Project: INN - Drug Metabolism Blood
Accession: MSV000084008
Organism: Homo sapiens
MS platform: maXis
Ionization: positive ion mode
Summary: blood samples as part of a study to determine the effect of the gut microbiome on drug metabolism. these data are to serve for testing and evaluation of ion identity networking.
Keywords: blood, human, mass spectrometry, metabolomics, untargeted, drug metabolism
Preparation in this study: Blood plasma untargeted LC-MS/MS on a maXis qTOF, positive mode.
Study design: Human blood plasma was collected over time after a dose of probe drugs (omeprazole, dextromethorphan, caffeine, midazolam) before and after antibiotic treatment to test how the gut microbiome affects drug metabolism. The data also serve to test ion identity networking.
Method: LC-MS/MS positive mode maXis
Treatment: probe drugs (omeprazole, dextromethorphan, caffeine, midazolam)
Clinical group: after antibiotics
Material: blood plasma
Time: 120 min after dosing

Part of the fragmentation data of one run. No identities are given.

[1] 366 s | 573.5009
(230.9990 85); (257.1148 76); (261.2553 72); (393.2880 91); (542.4678 78); (559.4771 139); (560.4494 71); (571.4164 80); (571.4560 113); (573.4969 999)

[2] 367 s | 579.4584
(151.1490 160); (284.8211 138); (535.0405 163); (542.4999 169); (543.4750 163); (560.4738 298); (561.4969 157); (576.5202 153); (577.4693 213); (579.4576 999)

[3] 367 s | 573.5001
(93.0693 540); (263.2405 783); (288.2185 608); (289.2275 999); (305.1749 675); (387.3790 770); (511.3631 486); (541.4675 634); (559.4761 743); (571.4533 756)

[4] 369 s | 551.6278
(175.1468 565); (282.2753 999); (367.8212 536); (401.7423 608); (472.2099 521); (489.4652 565); (517.4542 507); (548.4461 955); (549.4554 666); (549.6160 608)

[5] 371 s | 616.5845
(245.9370 633); (337.2373 296); (339.2538 581); (351.9748 319); (393.9670 331); (455.9982 290); (475.9947 360); (477.9860 389); (540.0024 999); (613.4427 343)

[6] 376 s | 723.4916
(551.3323 74); (552.3321 62); (607.3950 74); (663.4545 157); (664.4686 75); (685.4358 999); (686.4407 378); (687.4390 92)

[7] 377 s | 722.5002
(551.3290 53); (607.4008 74); (663.4570 227); (664.4550 127); (685.4363 999); (686.4388 326)

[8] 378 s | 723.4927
(495.2696 49); (551.3252 95); (607.3853 93); (663.4540 148); (664.4530 79); (685.4357 999); (686.4397 374); (687.4445 73)

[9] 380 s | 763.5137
(99.0790 106); (101.0694 999); (139.1452 114); (257.0345 91); (528.2407 114); (606.7347 89); (646.4371 109); (672.0878 89); (727.0013 96); (761.5612 106)

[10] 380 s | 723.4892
(551.3305 72); (607.3894 80); (608.3955 42); (663.4547 118); (685.4376 999); (686.4436 330); (687.4469 78)

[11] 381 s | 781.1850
(115.0640 68); (184.0735 90); (225.0440 84); (285.0020 101); (356.0724 63); (357.0729 84); (361.0302 111); (371.1043 87); (372.0943 75); (781.1845 999)

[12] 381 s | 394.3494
(80.9494 122); (83.0841 102); (132.9851 99); (162.0126 102); (181.0081 102); (323.2565 77); (346.7860 65); (377.9388 60); (394.3459 999)

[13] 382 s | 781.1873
(301.0635 48); (355.0765 66); (357.0613 45); (371.1016 100); (372.1078 72); (373.0975 81); (375.0985 51); (481.3894 44); (779.3328 46); (781.1848 999)

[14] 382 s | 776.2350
(281.0532 195); (299.0627 387); (355.0719 999); (356.0696 234); (357.0678 286); (359.0276 262); (371.1039 576); (429.0885 322); (445.1226 193); (503.1120 299)

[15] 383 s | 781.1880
(225.0591 88); (355.0732 117); (357.0680 96); (371.0994 150); (372.1015 117); (373.0986 140); (430.0950 84); (445.1202 72); (447.1201 99); (781.1893 999)

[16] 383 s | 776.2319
(297.0836 414); (299.0603 449); (355.0734 714); (356.0719 393); (360.0316 370); (371.1021 999); (372.1051 441); (429.0908 343); (445.1248 670); (503.1006 402)

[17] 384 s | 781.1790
(225.0409 68); (355.0728 70); (356.0755 105); (357.0739 71); (371.1149 66); (395.8344 59); (430.0813 76); (446.1175 54); (663.4605 67); (781.1874 999)

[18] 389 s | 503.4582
(80.9473 903); (167.1438 672); (206.8939 615); (252.8901 615); (283.1141 634); (302.8700 672); (307.8754 711); (342.9381 730); (416.9408 615); (501.3393 999)

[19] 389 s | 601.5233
(90.9765 106); (140.9013 121); (281.9073 131); (321.2389 228); (323.2664 100); (476.6752 112); (504.6829 106); (581.4623 140); (599.4450 106); (601.5265 999)

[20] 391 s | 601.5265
(136.0491 134); (206.0851 102); (210.9809 122); (383.1940 105); (426.8402 117); (463.4146 174); (599.3927 120); (599.4740 182); (599.7730 137); (601.5256 999)

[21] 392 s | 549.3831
(80.9464 623); (82.9419 658); (90.9757 458); (123.0425 435); (298.3449 599); (323.1394 482); (471.4586 540); (547.3583 588); (547.4786 564); (549.3867 999)

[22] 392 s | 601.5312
(159.1187 106); (187.1203 115); (210.9866 90); (280.2331 106); (303.2288 93); (321.2371 98); (342.0206 126); (463.3840 98); (599.4684 257); (601.5258 999)

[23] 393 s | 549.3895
(82.9433 692); (173.0773 768); (195.9691 615); (277.0544 615); (298.3433 538); (327.0331 768); (385.0410 999); (399.2857 692); (517.4982 595); (547.4843 576)

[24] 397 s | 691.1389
(190.9036 120); (226.0568 110); (297.1010 118); (339.0601 115); (358.0585 115); (505.0168 108); (678.2791 108); (687.4561 120); (687.7746 150); (691.1377 999)

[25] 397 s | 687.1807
(223.0648 185); (268.9843 48); (297.0814 64); (299.0467 58); (300.7984 67); (343.0493 63); (355.0721 52); (356.0826 52); (513.3282 53); (685.4387 999)

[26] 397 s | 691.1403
(275.1218 116); (299.0720 116); (307.8611 132); (355.0640 171); (520.8829 132); (574.9835 116); (634.1653 126); (687.4420 155); (688.4410 190); (691.1369 999)

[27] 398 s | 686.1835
(121.0938 620); (162.0680 575); (224.0773 666); (257.9561 590); (300.0636 560); (355.0703 817); (371.1062 999); (441.2193 620); (497.3918 741); (631.1484 605)

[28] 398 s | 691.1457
(107.9657 130); (184.8935 91); (249.9159 77); (268.1242 77); (311.2892 81); (492.3315 88); (522.7153 86); (654.4341 86); (689.4620 114); (691.1423 999)

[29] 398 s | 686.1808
(124.0826 609); (180.8724 593); (190.8996 656); (198.8607 734); (223.0708 999); (227.9921 593); (356.3266 640); (366.2921 625); (640.8991 640); (645.4794 640)

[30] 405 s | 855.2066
(296.9972 107); (355.0806 290); (356.0627 132); (359.0320 172); (362.0255 107); (371.1022 121); (373.0980 280); (431.0939 107); (432.0880 192); (855.1988 999)

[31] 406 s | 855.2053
(355.0614 90); (356.0642 104); (357.0628 75); (371.1090 185); (372.1024 172); (373.1066 138); (374.1046 96); (430.0942 91); (445.1186 167); (855.2069 999)

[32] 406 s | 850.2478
(223.0647 350); (297.0746 335); (299.0610 350); (355.0709 999); (356.0706 355); (359.0354 333); (371.1004 649); (372.1045 345); (445.1170 328); (447.1134 321)

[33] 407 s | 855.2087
(299.0669 101); (355.0598 84); (356.0702 80); (371.1012 212); (372.0992 92); (373.1038 127); (430.0915 69); (445.1143 67); (447.1218 116); (855.2061 999)

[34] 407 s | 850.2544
(149.0479 163); (281.0541 197); (282.0550 175); (299.0720 253); (355.0721 625); (357.0641 279); (371.1059 999); (431.0828 217); (445.1218 315); (446.1114 217)

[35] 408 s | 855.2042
(149.0484 130); (285.0091 126); (299.0625 148); (355.0403 132); (355.0728 228); (356.0765 343); (371.1013 387); (373.1035 337); (431.0800 139); (855.2054 999)

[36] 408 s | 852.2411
(225.0636 324); (285.0101 289); (297.0816 289); (355.0688 999); (356.0729 293); (357.0684 274); (371.1036 760); (372.1055 359); (429.0909 532); (445.1108 274)

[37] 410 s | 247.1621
(80.9515 95); (124.0873 999); (125.0921 105); (166.1099 48); (189.0477 48)

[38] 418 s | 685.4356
(136.9849 58); (164.9208 77); (200.8993 75); (305.1402 63); (342.7650 58); (405.1660 70); (506.9870 62); (625.8988 58); (640.9957 58); (685.4386 999)

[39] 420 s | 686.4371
(131.1163 162); (199.1002 159); (300.1205 139); (324.2939 139); (427.8503 166); (459.0277 147); (461.2748 131); (599.5062 135); (683.4562 162); (686.4403 999)

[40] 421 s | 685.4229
(80.9451 690); (184.8880 672); (342.7772 999); (385.0138 963); (406.4475 763); (411.0216 708); (429.0863 745); (527.1593 763); (566.9729 781); (647.3524 799)

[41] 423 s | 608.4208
(80.9445 147); (164.9229 139); (200.8628 79); (226.8811 90); (264.8659 98); (274.8768 90); (352.9891 120); (381.2969 145); (585.4073 112); (608.4243 999)

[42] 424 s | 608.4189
(216.9258 107); (258.2265 116); (372.8135 128); (418.9915 122); (440.7346 155); (441.0658 122); (605.4117 134); (605.4755 134); (606.4226 137); (608.4230 999)

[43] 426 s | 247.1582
(80.9480 90); (124.0874 999); (125.0933 65); (148.0839 94); (163.9678 52); (165.1142 77); (166.1136 48); (181.9756 67); (189.1134 107); (206.1405 126)

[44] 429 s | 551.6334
(80.9459 116); (142.9389 304); (218.9222 110); (298.3475 90); (323.0064 94); (377.1709 108); (423.9517 98); (511.2323 90); (511.2841 190); (551.6308 999)

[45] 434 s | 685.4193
(147.1125 719); (175.9541 879); (271.9257 780); (280.8336 999); (369.3404 859); (447.9092 759); (491.0570 839); (619.0085 899); (683.4218 780); (683.5196 719)

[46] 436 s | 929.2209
(141.0679 146); (258.8274 158); (281.0483 228); (299.0653 184); (314.9289 155); (355.0714 216); (356.0775 181); (371.1044 137); (372.1035 172); (929.2157 999)

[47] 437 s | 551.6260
(107.0838 83); (142.9373 571); (195.0532 87); (256.8249 93); (288.8453 87); (298.3457 118); (311.1542 107); (511.2813 120); (512.2790 85); (551.6329 999)

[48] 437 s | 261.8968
(82.9419 999); (124.0849 591); (179.1085 612); (206.1212 775); (215.0684 734); (233.8983 489); (260.1698 673)

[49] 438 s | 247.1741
(80.9484 57); (96.0845 44); (124.0867 999); (125.0883 103); (148.0877 64); (165.1140 80); (206.1282 42)

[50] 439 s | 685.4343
(137.1311 716); (196.8674 825); (212.0293 738); (216.9300 694); (270.8803 716); (303.8346 890); (306.8653 694); (417.8778 999); (514.2455 847); (605.1780 912)

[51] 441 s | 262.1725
(80.9482 770); (90.9780 999); (135.0094 728); (138.1024 958); (149.0101 666); (161.0961 853); (196.8630 583); (203.1832 624); (245.1521 520); (260.1623 895)

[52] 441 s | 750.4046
(80.9459 106); (216.9217 119); (317.0596 94); (614.0047 104); (693.3407 142); (695.3419 164); (709.3810 999); (710.3925 331); (711.3702 263); (712.3981 334)

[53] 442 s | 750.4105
(232.9032 119); (286.8391 112); (331.1384 112); (347.8993 112); (352.8886 116); (693.3553 121); (709.3865 999); (710.3850 971); (711.3823 895); (712.3943 221)

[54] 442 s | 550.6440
(142.9390 673); (143.9391 311); (158.9706 444); (192.9210 303); (216.9208 259); (231.0587 318); (287.1644 259); (298.3453 999); (299.3427 303); (301.0082 318)

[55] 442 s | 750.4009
(133.1047 104); (184.8876 134); (326.0543 98); (333.0717 160); (693.3688 132); (695.3340 170); (709.3774 999); (710.3808 480); (711.3848 636); (712.3846 256)

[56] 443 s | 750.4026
(184.8881 124); (216.9222 255); (653.3274 169); (693.3616 238); (694.3474 141); (695.3530 181); (709.3783 999); (710.3866 491); (711.3806 493); (712.3853 129)

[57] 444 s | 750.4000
(216.9257 114); (291.9026 120); (488.8652 125); (667.9222 110); (694.3402 116); (695.3428 136); (709.3798 999); (710.3773 359); (711.3865 793); (712.3735 177)

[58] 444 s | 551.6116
(142.9409 999); (184.8869 306); (218.9153 346); (276.8790 274); (296.3347 516); (298.3422 918); (299.3488 250); (319.0497 242); (346.8736 379); (511.2909 371)

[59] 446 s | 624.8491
(227.9286 40); (228.9089 61); (247.9367 48); (269.9358 58); (393.9669 56); (475.9917 72); (539.9979 165); (622.0301 999); (623.0325 211)

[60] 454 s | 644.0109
(203.8799 69); (225.1669 90); (236.9250 144); (269.0778 77); (398.6858 63); (453.1124 79); (480.7184 77); (567.8365 56); (578.1656 67); (644.0135 999)
